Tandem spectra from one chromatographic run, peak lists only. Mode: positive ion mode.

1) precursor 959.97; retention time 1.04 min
[101.00, 68]; [490.88, 55]; [707.65, 51];
[756.28, 71]; [757.71, 51]; [807.81, 52];
[817.24, 63]; [857.23, 53]; [881.14, 72];
[896.99, 59]; [957.98, 45]; [959.97, 1000]

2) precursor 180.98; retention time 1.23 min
[50.27, 81]; [73.47, 59]; [74.13, 64];
[97.97, 216]; [98.47, 86]; [101.00, 1000];
[102.00, 64]; [103.01, 64]; [105.98, 59];
[110.99, 93]; [116.48, 65]; [116.91, 70];
[123.99, 87]; [132.49, 168]; [134.92, 59];
[135.96, 58]; [135.98, 58]; [136.89, 54];
[136.97, 62]; [139.96, 68]; [140.54, 58];
[141.00, 79]; [141.96, 212]; [144.99, 68];
[146.48, 90]; [148.51, 73]; [152.97, 61];
[155.97, 56]; [157.98, 95]; [159.01, 129];
[162.95, 78]; [162.97, 110]; [165.50, 70];
[178.94, 61]; [180.98, 73]; [181.07, 56]

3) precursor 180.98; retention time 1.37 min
[46.86, 84]; [66.53, 77]; [68.25, 92];
[87.21, 75]; [89.95, 81]; [92.48, 100];
[97.97, 142]; [101.00, 1000]; [103.00, 96];
[105.98, 86]; [107.94, 84]; [116.48, 83];
[120.00, 84]; [123.49, 84]; [128.95, 92];
[132.49, 94]; [132.92, 75]; [134.92, 92];
[134.95, 75]; [138.07, 94]; [140.01, 167];
[141.96, 382]; [144.99, 106]; [149.94, 79];
[149.97, 75]; [152.95, 90]; [156.04, 75];
[159.01, 86]; [159.97, 152]; [161.00, 109];
[162.97, 94]; [164.97, 100]; [169.95, 109];
[178.95, 84]; [179.11, 83]; [180.98, 130]

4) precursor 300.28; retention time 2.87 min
[79.26, 12]; [125.10, 16]; [133.08, 16];
[140.09, 16]; [140.14, 57]; [141.15, 16];
[162.97, 13]; [166.58, 13]; [171.13, 20];
[171.63, 15]; [179.97, 14]; [185.12, 12];
[208.17, 16]; [209.15, 44]; [218.96, 14];
[221.12, 14]; [221.95, 12]; [225.15, 13];
[227.18, 13]; [235.16, 29]; [239.24, 12];
[243.73, 17]; [252.89, 12]; [257.25, 36];
[258.88, 14]; [261.10, 12]; [261.18, 27];
[263.73, 27]; [264.23, 25]; [264.73, 21];
[291.76, 13]; [291.82, 16]; [297.91, 14];
[298.26, 14]; [300.28, 1000]; [300.57, 13]

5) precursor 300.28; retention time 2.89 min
[123.12, 19]; [140.14, 107]; [155.15, 15];
[159.07, 21]; [159.92, 16]; [162.97, 16];
[171.13, 22]; [171.63, 20]; [196.02, 15];
[200.04, 18]; [207.67, 30]; [209.15, 35];
[210.15, 15]; [220.10, 20]; [220.92, 20];
[223.09, 18]; [233.13, 16]; [235.17, 49];
[236.17, 16]; [257.24, 22]; [259.97, 16];
[261.97, 17]; [263.74, 15]; [264.23, 25];
[264.74, 19]; [271.21, 19]; [274.15, 17];
[276.92, 15]; [291.76, 32]; [299.96, 24];
[300.05, 15]; [300.10, 16]; [300.28, 1000];
[300.33, 21]; [300.38, 17]; [300.52, 16]

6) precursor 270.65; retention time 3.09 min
[119.02, 99]; [127.08, 87]; [135.08, 116];
[166.58, 81]; [180.60, 66]; [184.60, 72];
[184.80, 79]; [195.10, 66]; [197.31, 83];
[203.60, 88]; [205.13, 74]; [206.58, 77];
[220.44, 105]; [224.42, 76]; [235.13, 79];
[243.63, 232]; [244.14, 81]; [247.17, 76];
[248.93, 70]; [252.08, 74]; [252.63, 434];
[252.69, 94]; [253.14, 90]; [253.22, 64];
[261.64, 1000]; [262.14, 173]; [262.64, 83];
[262.99, 57]; [268.26, 85]; [270.64, 175]

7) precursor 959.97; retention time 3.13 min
[85.04, 60]; [184.07, 65]; [301.19, 68];
[336.18, 77]; [382.84, 96]; [590.74, 63];
[709.25, 77]; [716.55, 60]; [722.75, 60];
[769.44, 82]; [802.80, 62]; [806.78, 72];
[812.45, 65]; [816.54, 108]; [829.33, 62];
[837.63, 68]; [847.16, 81]; [886.63, 65];
[891.56, 68]; [899.02, 65]; [923.80, 62];
[957.99, 53]; [959.96, 1000]; [960.12, 75]

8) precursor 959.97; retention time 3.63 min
[91.42, 41]; [128.96, 46]; [197.55, 38];
[200.87, 41]; [295.17, 52]; [332.89, 42];
[395.48, 44]; [508.07, 50]; [635.31, 40];
[642.30, 40]; [695.24, 45]; [699.87, 38];
[705.78, 38]; [720.57, 39]; [752.20, 40];
[773.88, 45]; [794.76, 38]; [816.49, 37];
[830.63, 37]; [839.16, 42]; [853.77, 48];
[861.85, 37]; [863.07, 53]; [868.66, 41];
[874.29, 46]; [882.47, 36]; [891.12, 43];
[914.51, 48]; [958.00, 26]; [959.97, 1000]

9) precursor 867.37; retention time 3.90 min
[362.41, 94]; [392.88, 61]; [408.11, 73];
[411.88, 52]; [437.19, 143]; [449.74, 67];
[453.17, 1000]; [454.17, 195]; [455.18, 46];
[467.02, 58]; [486.77, 61]; [655.70, 71];
[657.83, 82]; [731.44, 60]; [749.66, 55];
[757.78, 54]; [760.18, 94]; [791.25, 52];
[791.76, 77]; [809.91, 64]; [818.73, 57]

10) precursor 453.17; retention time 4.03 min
[103.08, 20]; [237.06, 23]; [240.05, 21];
[278.25, 18]; [360.18, 17]; [364.86, 19];
[390.91, 22]; [453.00, 19]; [453.17, 1000];
[453.23, 26]; [453.31, 16]; [453.35, 22]

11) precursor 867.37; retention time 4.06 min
[453.17, 1000]; [454.17, 246]; [455.17, 145]

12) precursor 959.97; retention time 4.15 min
[301.17, 80]; [403.89, 54]; [437.18, 49];
[438.19, 47]; [486.86, 66]; [656.17, 51];
[680.71, 70]; [751.95, 65]; [784.87, 50];
[849.57, 50]; [891.75, 50]; [891.86, 57];
[908.13, 53]; [957.97, 46]; [959.96, 1000]

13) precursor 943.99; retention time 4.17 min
[175.04, 67]; [311.01, 72]; [438.19, 70];
[475.00, 74]; [686.78, 80]; [720.65, 107];
[787.66, 86]; [842.37, 78]; [850.63, 69];
[943.99, 1000]

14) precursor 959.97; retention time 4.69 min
[156.98, 33]; [234.99, 38]; [277.18, 47];
[301.21, 37]; [365.14, 44]; [437.19, 45];
[502.81, 32]; [677.82, 34]; [740.72, 37];
[745.75, 40]; [757.79, 47]; [805.74, 32];
[810.14, 32]; [824.65, 47]; [844.20, 41];
[844.62, 38]; [873.13, 35]; [888.36, 33];
[894.78, 33]; [944.06, 29]; [959.88, 29];
[959.96, 1000]; [960.08, 37]

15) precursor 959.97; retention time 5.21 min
[668.70, 52]; [690.86, 46]; [733.21, 50];
[784.69, 41]; [791.63, 40]; [813.62, 46];
[827.83, 41]; [841.11, 58]; [848.69, 30];
[868.65, 57]; [877.86, 44]; [892.73, 39];
[909.63, 42]; [957.77, 59]; [959.97, 1000];
[960.14, 47]

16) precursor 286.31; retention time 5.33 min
[90.20, 71]; [103.08, 56]; [117.49, 57];
[125.10, 76]; [130.04, 56]; [131.09, 68];
[134.41, 67]; [135.05, 73]; [141.09, 64];
[141.16, 62]; [184.91, 62]; [188.08, 70];
[189.00, 82]; [216.91, 53]; [234.23, 56];
[266.26, 59]; [268.28, 67]; [278.59, 80];
[283.11, 91]; [284.29, 42]; [284.33, 83];
[286.17, 54]; [286.31, 1000]

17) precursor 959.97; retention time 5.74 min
[243.46, 42]; [302.17, 56]; [365.17, 56];
[370.47, 42]; [405.18, 41]; [445.93, 75];
[528.78, 38]; [590.29, 42]; [678.27, 43];
[754.44, 44]; [786.30, 41]; [837.61, 38];
[848.26, 41]; [853.35, 38]; [864.12, 40];
[867.73, 31]; [869.58, 38]; [886.11, 40];
[886.92, 41]; [887.15, 45]; [899.77, 39];
[904.98, 55]; [916.36, 42]; [946.64, 47];
[959.97, 1000]

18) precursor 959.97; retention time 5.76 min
[353.18, 41]; [402.18, 38]; [583.21, 30];
[673.70, 30]; [709.75, 39]; [711.25, 36];
[775.52, 35]; [827.04, 30]; [832.14, 31];
[861.14, 34]; [865.86, 44]; [880.27, 39];
[883.11, 35]; [883.19, 36]; [886.39, 31];
[889.26, 38]; [890.61, 37]; [893.86, 29];
[911.78, 33]; [912.77, 30]; [952.90, 27];
[958.01, 25]; [958.35, 28]; [959.96, 1000];
[960.09, 45]

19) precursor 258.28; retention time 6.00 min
[104.08, 59]; [165.16, 61]; [178.99, 57];
[184.31, 66]; [207.09, 70]; [207.17, 61];
[214.10, 64]; [216.06, 61]; [216.12, 80];
[218.94, 93]; [231.05, 72]; [236.94, 66];
[241.14, 59]; [243.56, 66]; [256.27, 151];
[256.30, 312]; [258.20, 64]; [258.28, 1000]

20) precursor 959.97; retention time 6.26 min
[304.16, 43]; [306.22, 39]; [655.68, 46];
[767.34, 40]; [814.74, 40]; [827.32, 51];
[827.65, 40]; [839.79, 50]; [839.94, 41];
[850.18, 44]; [854.41, 44]; [860.82, 42];
[861.74, 39]; [863.70, 63]; [882.29, 44];
[921.73, 42]; [932.69, 48]; [958.01, 31];
[959.97, 1000]; [960.19, 45]

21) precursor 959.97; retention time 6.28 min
[135.00, 67]; [158.97, 46]; [226.95, 37];
[387.01, 42]; [483.90, 60]; [509.16, 56];
[617.64, 46]; [667.72, 49]; [669.59, 51];
[670.74, 58]; [799.69, 82]; [824.19, 52];
[830.73, 49]; [836.67, 57]; [854.79, 46];
[893.88, 47]; [903.12, 55]; [911.34, 49];
[957.95, 47]; [959.96, 1000]

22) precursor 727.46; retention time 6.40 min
[216.92, 57]; [226.95, 95]; [270.28, 56];
[288.90, 56]; [362.93, 49]; [382.87, 49];
[419.17, 46]; [420.18, 55]; [456.14, 49];
[464.26, 69]; [475.35, 52]; [496.80, 52];
[549.72, 66]; [566.73, 55]; [567.22, 50];
[592.84, 50]; [594.49, 60]; [600.48, 67];
[611.44, 69]; [612.79, 71]; [638.11, 49];
[646.96, 52]; [651.07, 49]; [658.75, 53];
[671.22, 56]; [682.36, 62]; [686.74, 49];
[723.50, 56]; [724.76, 78]; [727.37, 46];
[727.46, 1000]; [727.60, 59]

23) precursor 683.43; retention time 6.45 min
[155.10, 39]; [158.97, 24]; [226.95, 28];
[336.92, 37]; [362.93, 26]; [577.78, 37];
[580.96, 26]; [597.31, 28]; [620.74, 24];
[630.28, 33]; [681.07, 28]; [683.43, 1000];
[683.57, 33]

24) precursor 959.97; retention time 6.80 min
[106.95, 94]; [158.97, 116]; [200.95, 77];
[249.15, 83]; [624.72, 87]; [627.74, 75];
[755.84, 73]; [843.68, 114]; [873.74, 91];
[881.68, 73]; [885.66, 79]; [890.18, 73];
[959.70, 67]; [959.97, 1000]

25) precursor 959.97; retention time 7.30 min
[634.26, 67]; [641.40, 60]; [732.16, 58];
[852.70, 76]; [868.38, 68]; [878.73, 68];
[896.34, 65]; [958.05, 65]; [959.97, 1000]

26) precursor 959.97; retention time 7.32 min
[125.00, 44]; [158.96, 42]; [220.94, 52];
[226.95, 35]; [270.45, 49]; [430.90, 46];
[452.19, 56]; [657.76, 66]; [664.71, 57];
[668.71, 49]; [696.90, 54]; [724.67, 43];
[747.68, 43]; [754.78, 39]; [793.23, 40];
[795.19, 40]; [815.10, 51]; [820.63, 53];
[824.64, 50]; [855.34, 41]; [857.31, 42];
[863.15, 45]; [873.24, 45]; [887.86, 43];
[888.94, 44]; [890.65, 46]; [959.96, 1000];
[960.19, 31]

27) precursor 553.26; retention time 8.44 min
[180.09, 90]; [220.94, 85]; [238.09, 66];
[301.24, 64]; [382.93, 59]; [404.19, 64];
[417.89, 58]; [419.17, 56]; [419.23, 64];
[420.17, 77]; [421.19, 43]; [424.88, 67];
[442.69, 67]; [468.25, 56]; [481.97, 66];
[483.99, 58]; [489.12, 74]; [510.46, 85];
[510.99, 82]; [518.83, 64]; [527.50, 64];
[528.45, 88]; [533.28, 63]; [534.56, 79];
[550.51, 71]; [553.25, 1000]; [553.35, 64]

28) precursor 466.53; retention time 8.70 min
[195.10, 73]; [219.10, 89]; [221.09, 73];
[223.89, 62]; [226.95, 80]; [240.14, 90];
[242.28, 67]; [353.30, 78]; [362.92, 74];
[369.26, 78]; [380.89, 76]; [466.22, 67];
[466.53, 1000]

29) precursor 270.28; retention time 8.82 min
[124.01, 34]; [137.86, 33]; [170.15, 31];
[178.51, 32]; [210.62, 27]; [213.86, 33];
[223.21, 30]; [234.19, 32]; [240.73, 26];
[252.20, 22]; [270.21, 29]; [270.28, 1000]

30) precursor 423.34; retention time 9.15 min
[157.69, 62]; [218.92, 65]; [220.94, 57];
[226.94, 76]; [264.18, 61]; [288.92, 43];
[308.90, 54]; [364.35, 57]; [378.80, 65];
[414.24, 57]; [421.23, 52]; [421.34, 77];
[423.34, 1000]; [423.48, 62]

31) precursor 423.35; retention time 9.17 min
[83.32, 64]; [149.13, 87]; [152.83, 77];
[167.04, 66]; [210.11, 61]; [226.95, 60];
[288.93, 72]; [328.11, 58]; [353.27, 55];
[384.87, 58]; [423.28, 101]; [423.34, 1000];
[423.43, 50]

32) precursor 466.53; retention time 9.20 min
[158.96, 54]; [194.86, 41]; [242.28, 37];
[301.99, 52]; [353.28, 60]; [404.81, 47];
[466.54, 1000]; [466.67, 66]

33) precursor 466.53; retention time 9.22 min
[227.21, 33]; [242.28, 64]; [270.32, 36];
[298.80, 35]; [315.15, 43]; [330.93, 33];
[466.26, 34]; [466.53, 1000]; [466.82, 43]

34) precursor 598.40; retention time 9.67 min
[166.09, 44]; [177.11, 40]; [226.95, 104];
[239.09, 55]; [255.14, 40]; [259.92, 41];
[362.92, 56]; [394.22, 49]; [421.24, 45];
[430.91, 45]; [461.84, 41]; [490.08, 36];
[492.89, 41]; [493.57, 45]; [579.62, 42];
[583.91, 28]; [587.90, 64]; [595.92, 118];
[596.37, 39]; [596.42, 35]; [598.39, 1000]

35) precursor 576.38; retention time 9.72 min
[127.45, 71]; [158.97, 84]; [165.09, 83];
[166.09, 92]; [221.14, 81]; [251.14, 81];
[271.26, 79]; [290.92, 71]; [306.89, 69];
[308.83, 69]; [330.24, 66]; [388.56, 81];
[437.16, 58]; [439.24, 84]; [442.86, 71];
[444.89, 69]; [451.28, 71]; [510.84, 71];
[540.32, 107]; [565.09, 114]; [573.39, 137];
[573.43, 47]; [573.91, 90]; [574.40, 178];
[576.39, 1000]; [576.50, 58]

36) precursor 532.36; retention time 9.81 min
[117.09, 27]; [175.16, 27]; [210.13, 45];
[226.95, 78]; [247.13, 27]; [259.93, 32];
[362.93, 25]; [400.84, 32]; [430.91, 38];
[465.22, 20]; [471.80, 41]; [493.74, 28];
[496.31, 27]; [529.38, 46]; [529.89, 33];
[530.38, 22]; [530.53, 25]; [532.00, 27];
[532.29, 32]; [532.36, 1000]; [532.55, 34]

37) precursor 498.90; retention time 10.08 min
[138.13, 102]; [158.96, 209]; [226.95, 1000];
[227.96, 83]; [294.93, 100]; [295.95, 78];
[296.99, 87]; [320.86, 52]; [362.92, 57];
[385.23, 83]; [386.86, 83]; [388.85, 91];
[495.56, 174]; [496.34, 120]; [496.82, 91];
[497.30, 78]; [497.37, 91]

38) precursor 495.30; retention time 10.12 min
[121.97, 11]; [158.96, 19]; [193.98, 12];
[226.95, 119]; [227.96, 11]; [288.92, 10];
[294.94, 21]; [318.79, 13]; [349.81, 11];
[357.88, 8]; [362.92, 67]; [379.80, 10];
[381.30, 29]; [382.30, 13]; [409.24, 13];
[432.39, 11]; [453.79, 13]; [461.28, 13];
[475.33, 12]; [492.55, 15]; [493.48, 10];
[493.55, 25]; [495.30, 1000]; [495.39, 15];
[495.43, 8]; [495.57, 24]

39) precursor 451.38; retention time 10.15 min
[113.01, 73]; [158.96, 77]; [228.97, 73];
[230.25, 79]; [239.24, 75]; [242.28, 91];
[381.29, 275]; [382.30, 136]; [413.27, 250];
[430.77, 68]; [451.26, 71]; [451.38, 1000]

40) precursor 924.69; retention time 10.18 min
[158.96, 31]; [200.96, 31]; [218.93, 42];
[226.95, 98]; [227.96, 38]; [243.95, 36];
[247.93, 36]; [301.18, 40]; [313.19, 42];
[362.93, 32]; [426.88, 31]; [430.91, 34];
[451.38, 56]; [495.30, 291]; [496.31, 86];
[497.31, 31]; [498.90, 81]; [524.82, 42];
[544.46, 42]; [545.97, 33]; [565.99, 38];
[566.93, 37]; [587.55, 37]; [655.85, 32];
[657.98, 34]; [677.96, 44]; [770.83, 42];
[790.00, 115]; [844.71, 33]; [880.23, 37];
[915.64, 31]; [921.66, 39]; [921.75, 34];
[922.01, 1000]; [923.02, 300]

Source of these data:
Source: Cyanobacteria
MS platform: maXis
Preparation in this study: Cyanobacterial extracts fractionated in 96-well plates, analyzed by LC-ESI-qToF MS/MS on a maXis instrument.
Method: LC-ESI-qToF MS/MS, maXis
Title: Cyanobacteria
Accession: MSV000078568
